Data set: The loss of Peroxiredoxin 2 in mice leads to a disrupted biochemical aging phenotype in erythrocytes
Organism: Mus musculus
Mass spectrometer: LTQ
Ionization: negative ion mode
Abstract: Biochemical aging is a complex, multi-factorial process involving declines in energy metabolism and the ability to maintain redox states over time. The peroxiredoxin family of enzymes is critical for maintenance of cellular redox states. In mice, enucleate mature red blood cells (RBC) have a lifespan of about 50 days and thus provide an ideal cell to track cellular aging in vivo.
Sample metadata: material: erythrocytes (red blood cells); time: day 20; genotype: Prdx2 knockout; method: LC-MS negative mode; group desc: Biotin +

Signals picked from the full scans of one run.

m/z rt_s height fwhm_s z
210.1 372 6.3e3 31 -
661.8 372 6.1e3 2 -
443.2 372 5.9e3 4 -
176.1 372 5.7e3 15 -
357.1 372 5.2e3 3 -
680.8 372 4.9e3 4 1
630.1 372 4.0e3 5 -
735.2 372 3.7e3 6 -
829.5 372 3.4e3 3 -
632.8 372 3.3e3 7 -
715.5 372 2.8e3 3 -
905.8 372 2.7e3 4 -
799.6 372 2.6e3 3 -
428.2 372 2.4e3 7 -
584.1 372 1.7e3 3 -
147.1 372 9.0e3 30 -
136.2 372 7.2e3 33 -
879.8 372 6.3e3 9 -
663.7 372 6.2e3 4 -
505.7 372 5.6e3 7 -
797.4 372 5.2e3 2 -
866.4 372 4.3e3 3 1
824.4 372 4.0e3 10 -
324.5 372 3.5e3 16 -
606.6 372 3.2e3 3 -
538.7 372 2.3e3 3 -
288.2 372 2.1e3 3 -
507.5 372 7.4e3 4 -
804.5 372 6.5e3 5 -
130.2 372 5.4e3 18 -
552.6 372 5.2e3 8 -
842.4 372 5.2e3 9 1
866.1 372 4.3e3 11 -
439.5 372 4.0e3 5 -
368.7 372 3.8e3 6 -
456.4 372 3.2e3 7 -
263.1 372 3.2e3 3 -
292.5 372 2.9e3 5 -
708.2 372 2.7e3 3 -
840.3 372 2.4e3 7 -
349.5 372 2.3e3 5 -
541.5 372 2.3e3 6 -
382.6 373 6.4e3 6 -
314.4 373 5.8e3 13 -
807.4 373 5.3e3 7 -
845.3 373 5.3e3 7 -
396.4 373 5.1e3 3 -
723.5 373 5.1e3 7 -
306.7 373 4.7e3 3 -
431.4 373 4.6e3 8 -
427.2 373 4.5e3 5 -
438.6 373 4.4e3 4 -
878.4 373 3.5e3 3 -
355.4 373 3.2e3 3 -
688.4 373 2.9e3 3 -
778.7 373 2.7e3 5 -
904.2 373 1.7e3 3 -
304.5 373 1.5e3 10 -
804.8 373 1.1e4 3 -
821.2 373 7.3e3 8 -
809.1 373 4.3e3 5 -
639.7 373 2.9e3 4 -
365.2 373 2.8e3 3 -
571.6 373 2.4e3 3 -
624.7 373 2.1e3 5 -
415.3 374 5.0e3 13 -
377.5 374 1.8e3 7 -
847.5 374 7.5e3 2 -
407.3 374 6.8e3 4 -
878.9 374 3.7e3 3 -
461.3 374 3.6e3 6 -
520.9 374 2.6e3 4 -
839.3 374 2.6e3 9 -
300.2 374 2.5e3 2 -
152.2 375 1.1e4 41 -
373.4 375 9.0e3 2 -
722.5 375 8.6e3 8 -
694.2 375 4.3e3 4 -
505.0 375 3.9e3 2 -
366.6 375 3.4e3 8 -
563.7 375 2.6e3 6 -
582.5 375 2.6e3 4 -
508.3 375 2.5e3 9 -
652.7 375 2.3e3 4 -
513.1 375 1.6e3 4 -
492.6 375 1.6e3 4 -
794.3 375 9.7e3 3 1
732.7 375 5.4e3 3 -
680.5 375 5.3e3 4 1
400.1 375 5.1e3 4 -
902.9 375 4.4e3 3 -
788.8 375 3.6e3 4 -
849.9 375 3.3e3 5 -
696.2 375 3.3e3 4 -
408.2 375 3.3e3 4 -
734.7 375 3.0e3 4 -
391.2 375 2.8e3 4 -
553.6 375 2.8e3 10 -
704.7 375 2.7e3 4 -
605.8 375 2.6e3 6 -
